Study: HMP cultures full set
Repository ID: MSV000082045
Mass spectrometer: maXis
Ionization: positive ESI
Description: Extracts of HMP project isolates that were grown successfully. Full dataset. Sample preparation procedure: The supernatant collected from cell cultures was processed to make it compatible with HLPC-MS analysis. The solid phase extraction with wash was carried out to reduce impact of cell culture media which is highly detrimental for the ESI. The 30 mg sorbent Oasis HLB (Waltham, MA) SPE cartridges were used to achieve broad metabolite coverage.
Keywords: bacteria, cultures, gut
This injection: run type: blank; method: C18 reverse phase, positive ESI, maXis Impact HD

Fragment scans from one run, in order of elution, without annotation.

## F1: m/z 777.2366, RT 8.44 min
371.1012 | 100 / 355.0746 | 90 / 223.0634 | 85 / 299.0614 | 42 / 266.9950 | 37 / 430.0923 | 35 / 285.0104 | 31 / 373.1020 | 29 / 207.0331 | 25 / 356.0663 | 24 / 281.0541 | 23 / 504.1076 | 23 / 693.9879 | 23 / 429.1142 | 22 / 282.0527 | 22 / 359.0281 | 22 / 297.0743 | 20 / 429.0871 | 20.

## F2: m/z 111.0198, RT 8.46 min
97.0086 | 100 / 88.0039 | 82 / 87.0047 | 41 / 78.9986 | 27 / 99.0000 | 12 / 96.0108 | 11 / 106.0161 | 10 / 109.0176 | 10 / 98.0022 | 9 / 100.0099 | 8 / 93.0431 | 7 / 84.9933 | 6 / 101.0141 | 6 / 77.9974 | 5 / 82.9973 | 5 / 79.9971 | 5 / 83.9984 | 4 / 81.0194 | 3.

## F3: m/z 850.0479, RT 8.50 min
808.0019 | 100 / 809.0005 | 11 / 850.0491 | 11 / 675.9772 | 11 / 245.9355 | 9 / 227.9209 | 8 / 173.9930 | 7 / 810.0106 | 7 / 212.9122 | 7 / 247.9366 | 6 / 248.9210 | 5 / 563.9742 | 5 / 277.9197 | 5 / 645.6688 | 5 / 190.9107 | 5 / 750.2545 | 5 / 175.9940 | 5 / 185.9567 | 5.

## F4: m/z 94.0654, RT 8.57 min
94.0655 | 100 / 80.5359 | 13 / 89.5390 | 11 / 82.9888 | 8 / 80.5810 | 4.

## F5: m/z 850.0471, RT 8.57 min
808.0063 | 100 / 809.0279 | 24 / 808.9620 | 14 / 247.9368 | 9 / 246.9239 | 8 / 257.9435 | 8 / 225.9253 | 7 / 285.7986 | 7 / 810.0149 | 7 / 227.9270 | 6 / 396.7204 | 6 / 245.9348 | 6 / 600.6233 | 6 / 602.9883 | 6 / 371.1060 | 6 / 451.9549 | 5 / 223.9340 | 5 / 248.9184 | 5.

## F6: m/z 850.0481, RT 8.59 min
807.9991 | 100 / 850.0511 | 29 / 809.0139 | 21 / 675.9851 | 16 / 227.9246 | 8 / 245.9319 | 8 / 247.9261 | 7 / 809.9868 | 7 / 215.9775 | 6 / 165.9448 | 6 / 235.9784 | 6 / 283.0171 | 6 / 153.9270 | 6 / 205.1092 | 6 / 372.1169 | 6 / 847.6118 | 6 / 251.9541 | 6 / 208.9073 | 5.

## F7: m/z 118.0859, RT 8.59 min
118.0861 | 100 / 91.0547 | 8.

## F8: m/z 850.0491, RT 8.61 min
808.0042 | 100 / 809.0043 | 25 / 675.9892 | 19 / 319.9365 | 14 / 563.9531 | 13 / 242.9411 | 11 / 472.9695 | 11 / 199.9902 | 10 / 583.9580 | 10 / 228.9093 | 9 / 228.8871 | 9 / 676.9919 | 9 / 337.9806 | 8 / 371.1093 | 8 / 697.0201 | 8 / 211.9049 | 8 / 426.8425 | 8 / 254.9629 | 7.

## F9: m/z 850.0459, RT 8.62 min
808.0030 | 100 / 850.0407 | 18 / 583.9683 | 14 / 635.9717 | 14 / 245.9382 | 13 / 246.9227 | 11 / 675.9839 | 11 / 809.0144 | 10 / 359.0357 | 10 / 655.9727 | 9 / 810.0062 | 9 / 339.9431 | 8 / 605.5132 | 8 / 693.9987 | 7 / 451.9630 | 7 / 133.9796 | 7 / 141.0632 | 7 / 552.0051 | 7.

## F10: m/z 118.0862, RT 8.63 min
118.0841 | 100 / 76.9311 | 12 / 94.0012 | 6 / 104.0154 | 5 / 94.9448 | 3.

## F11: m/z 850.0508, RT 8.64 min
807.9979 | 100 / 675.9821 | 18 / 245.9450 | 12 / 655.9725 | 8 / 809.0084 | 8 / 451.9524 | 8 / 847.6287 | 8 / 808.0825 | 7 / 241.9086 | 7 / 162.9753 | 6 / 770.5262 | 6 / 211.0005 | 6 / 850.0488 | 6 / 125.1284 | 6 / 225.0507 | 6 / 359.9420 | 6 / 243.9435 | 5 / 320.8495 | 5.

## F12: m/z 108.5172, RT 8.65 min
87.0036 | 100 / 106.9853 | 41 / 83.9965 | 30.

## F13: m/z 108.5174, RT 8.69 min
89.0120 | 100 / 98.0113 | 87.

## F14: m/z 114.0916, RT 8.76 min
114.0894 | 100 / 108.0157 | 14 / 98.0958 | 11 / 99.0068 | 10 / 82.9932 | 8 / 89.9997 | 8 / 81.9946 | 7 / 102.0046 | 6 / 90.9987 | 6 / 100.0087 | 6 / 90.9445 | 5 / 99.9443 | 3.

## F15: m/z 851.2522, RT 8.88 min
371.1027 | 100 / 808.0051 | 99 / 355.0718 | 92 / 299.0618 | 73 / 281.0514 | 47 / 445.1205 | 45 / 359.0265 | 40 / 372.0979 | 37 / 285.0119 | 36 / 341.0161 | 34 / 207.0350 | 31 / 431.0759 | 26 / 429.0840 | 25 / 266.9971 | 25 / 223.0689 | 25 / 225.0430 | 23 / 357.0664 | 23 / 301.0520 | 21.

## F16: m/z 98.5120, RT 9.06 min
78.9978 | 100 / 87.0028 | 100 / 97.0098 | 79 / 88.0023 | 43 / 88.0243 | 43 / 77.9991 | 35 / 82.0645 | 34 / 83.9946 | 31 / 80.9765 | 17.

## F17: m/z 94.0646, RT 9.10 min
94.0645 | 100 / 91.0020 | 7 / 77.0357 | 5 / 80.0335 | 5 / 81.0200 | 4.

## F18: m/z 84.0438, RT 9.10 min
84.0446 | 100 / 83.0610 | 15.

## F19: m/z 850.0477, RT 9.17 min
807.9943 | 100 / 808.9980 | 21 / 675.9837 | 18 / 807.9365 | 15 / 452.9346 | 12 / 373.1015 | 11 / 210.9321 | 10 / 140.0684 | 10 / 563.9644 | 9 / 165.9467 | 9 / 537.3965 | 9 / 248.9164 | 9 / 712.7429 | 8 / 365.2310 | 8 / 657.0491 | 8 / 850.0507 | 8 / 208.9139 | 8 / 536.1308 | 8.

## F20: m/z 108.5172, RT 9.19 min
81.0726 | 100 / 99.9495 | 45.

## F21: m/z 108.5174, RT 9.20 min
98.0137 | 100 / 87.0035 | 48 / 85.9986 | 44 / 88.0003 | 44 / 97.0307 | 41 / 92.0596 | 39 / 95.0119 | 33 / 80.9415 | 30.

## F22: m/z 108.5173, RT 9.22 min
86.0040 | 100 / 98.9521 | 82 / 77.0011 | 74 / 80.9383 | 59.

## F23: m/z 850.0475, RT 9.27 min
808.0021 | 100 / 246.9216 | 13 / 543.9506 | 11 / 319.9409 | 10 / 675.9742 | 10 / 810.0013 | 10 / 245.9331 | 9 / 564.9488 | 8 / 225.9309 | 7 / 254.9930 | 7 / 636.9886 | 7 / 248.9180 | 7 / 341.0239 | 7 / 288.0031 | 6 / 401.1338 | 6 / 348.9753 | 6 / 123.0414 | 5 / 132.9936 | 5.

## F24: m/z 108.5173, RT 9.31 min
87.0052 | 100 / 98.5113 | 80.

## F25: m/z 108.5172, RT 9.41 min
86.5038 | 100 / 98.5104 | 30 / 97.5168 | 26.

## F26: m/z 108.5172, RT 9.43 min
98.0150 | 100 / 97.0089 | 55 / 87.0027 | 50 / 94.0523 | 35 / 78.0303 | 26.

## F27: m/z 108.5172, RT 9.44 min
87.0016 | 100 / 77.9976 | 69 / 77.0009 | 60 / 97.9945 | 52 / 98.0101 | 38 / 83.0611 | 31.

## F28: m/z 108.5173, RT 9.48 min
87.0066 | 100 / 94.0537 | 31 / 93.0442 | 25.

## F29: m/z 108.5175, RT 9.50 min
88.0040 | 100 / 87.0035 | 75 / 98.9541 | 59 / 86.0090 | 44 / 92.0298 | 39.

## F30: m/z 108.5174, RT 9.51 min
77.9974 | 100.
